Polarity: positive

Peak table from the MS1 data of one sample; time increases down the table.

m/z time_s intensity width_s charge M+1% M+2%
273.951 675 1.3e4 13 - - -
355.042 676 5.3e3 7 - - -
220.023 676 4.1e3 2 - - -
257.975 677 3.6e3 4 - - -
220.166 677 3.9e3 8 - - -
199.192 677 3.6e3 2 - - -
247.894 677 4.4e3 4 - - -
248.904 678 4.1e3 5 - - -
355.038 678 4.4e3 12 - - -
276.899 679 4.8e3 5 - - -
247.891 681 4.0e3 3 - - -
237.077 681 3.9e3 4 - - -
279.907 681 4.3e3 3 - - -
230.889 682 1.3e4 22 - - -
173.001 682 9.8e3 19 - - -
273.955 683 1.3e4 3 - - -
260.925 684 4.0e3 3 - - -
146.976 684 3.9e3 22 - - -
236.939 685 7.4e3 32 - - -
220.023 685 4.2e3 2 - - -
220.166 685 4.0e3 2 - - -
276.899 685 4.0e3 2 - - -
247.891 686 4.1e3 6 - - -
257.975 686 4.5e3 7 - - -
248.904 686 4.2e3 2 - - -
257.979 689 5.2e3 5 - - -
220.166 689 4.4e3 3 - - -
273.951 689 1.3e4 4 - - -
88.952 690 2.6e4 2 - - -
77.038 690 2.4e4 2 - - -
198.940 690 1.9e4 2 - - -
188.919 690 1.5e4 2 - - -
88.022 690 1.4e4 1 - - -
100.111 690 1.4e4 1 - - -
350.836 690 1.3e4 2 - - -
220.871 690 9.4e3 2 - - -
299.040 690 8.0e3 1 - - -
368.844 690 6.3e3 1 - - -
302.078 690 5.3e3 2 - - -
192.939 690 3.7e3 2 - - -
